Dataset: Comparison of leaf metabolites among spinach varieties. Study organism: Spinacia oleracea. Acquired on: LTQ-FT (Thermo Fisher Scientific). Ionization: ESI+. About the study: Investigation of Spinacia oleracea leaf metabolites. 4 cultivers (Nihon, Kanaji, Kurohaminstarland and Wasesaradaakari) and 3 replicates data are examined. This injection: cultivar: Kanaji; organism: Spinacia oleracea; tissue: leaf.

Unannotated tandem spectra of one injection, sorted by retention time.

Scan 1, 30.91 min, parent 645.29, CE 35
#Ion m/z,Abund
613.17,100
522.20,9
490.16,6
448.21,5
595.23,4
460.26,2
477.06,2
492.13,2
299.23,1
399.16,1
476.16,1

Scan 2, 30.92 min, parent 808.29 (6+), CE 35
#Ion m/z,Abund
1012.95,100
759.93,75
919.34,44
741.93,28
903.58,28
840.69,24
1120.59,22
847.04,22
900.09,17
685.39,11
838.02,10
628.81,8
1050.48,8
842.70,8
767.09,8
602.51,7
676.55,7
869.11,7
848.07,6
987.53,5
742.94,5
715.57,4

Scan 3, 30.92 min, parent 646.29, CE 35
#Ion m/z,Abund
614.08,100
523.13,7
491.20,4
596.29,4
449.12,3
522.28,3
493.16,2
477.28,2
478.23,2
461.19,1
490.22,1
448.14,1

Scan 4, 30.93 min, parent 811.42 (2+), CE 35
#Ion m/z,Abund
736.76,100
680.19,57
737.46,31
788.58,22
1165.51,21
666.22,19
681.02,16
723.00,12
793.61,9
1164.46,8
1066.49,8
1222.57,8
1221.61,5
1166.53,5
728.36,5
1065.43,5
667.09,5
995.60,4
787.95,4
727.70,3
722.27,3
801.72,3

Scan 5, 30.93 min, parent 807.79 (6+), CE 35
#Ion m/z,Abund
1012.90,100
759.91,85
918.94,36
1120.58,26
741.67,22
685.41,20
963.26,19
900.39,14
903.59,13
742.33,13
895.04,11
1013.64,11
957.14,10
963.92,10
840.76,10
987.69,10
847.28,10
755.43,8
790.36,8
913.35,7
675.25,7
791.26,7

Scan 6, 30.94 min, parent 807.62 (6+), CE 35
#Ion m/z,Abund
1012.76,100
759.90,83
919.13,58
742.00,36
1013.44,34
846.75,27
903.49,27
900.00,22
840.59,21
1120.52,19
602.87,19
847.53,15
1050.50,14
837.85,13
767.17,11
685.32,11
686.03,10
869.04,10
733.09,9
963.45,8
987.55,8
790.57,8

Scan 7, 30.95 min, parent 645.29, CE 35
#Ion m/z,Abund
613.11,100
522.14,8
490.20,6
595.14,4
448.12,4
492.15,3
460.22,3
477.09,2
476.16,2
299.24,1

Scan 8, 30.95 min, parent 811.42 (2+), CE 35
#Ion m/z,Abund
736.72,100
680.16,45
737.42,36
788.30,19
1165.54,18
722.90,18
666.22,15
680.90,12
793.57,10
1164.49,10
1066.47,8
1222.58,7
1166.51,6
789.03,5
666.99,4
1065.45,4
994.44,3
1221.53,3
439.17,3
308.24,3
995.50,3
728.61,3

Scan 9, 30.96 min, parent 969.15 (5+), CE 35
#Ion m/z,Abund
1120.82,100
741.90,24
732.99,14
1158.70,14
676.58,10
1519.00,8
1122.02,8
742.82,8
1013.50,8
840.62,7
1088.38,5
1386.79,5
868.65,4
653.81,4
951.32,4
685.52,4
563.41,4
943.51,4
677.24,3
1160.64,3
1161.43,3
1089.40,3

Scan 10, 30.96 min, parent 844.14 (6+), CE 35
#Ion m/z,Abund
895.24,100
1085.57,82
814.40,79
991.79,66
741.75,34
951.75,30
1193.23,27
972.72,25
685.22,21
903.65,18
923.72,16
742.60,15
952.55,15
696.37,14
1072.28,14
732.81,14
790.93,13
810.37,13
1123.17,12
877.67,12
733.85,12
686.21,9

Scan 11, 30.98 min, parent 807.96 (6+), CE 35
#Ion m/z,Abund
1012.79,100
759.83,69
919.06,36
741.95,31
847.00,30
1120.55,21
903.41,20
899.88,17
685.33,16
840.58,15
904.07,8
602.73,8
788.29,7
1482.72,7
842.55,7
869.02,6
963.96,6
1072.66,6
696.34,6
790.26,6
956.77,6
767.03,5

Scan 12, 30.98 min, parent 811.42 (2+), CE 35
#Ion m/z,Abund
736.71,100
680.16,42
737.43,28
788.43,20
1165.52,18
680.93,15
722.80,14
666.36,14
1222.56,10
793.95,9
1066.50,6
1164.50,6
793.24,4
1166.54,4
1065.47,4
727.99,4
995.44,4
994.38,3
723.53,3
1223.58,3
1221.55,2
308.30,2
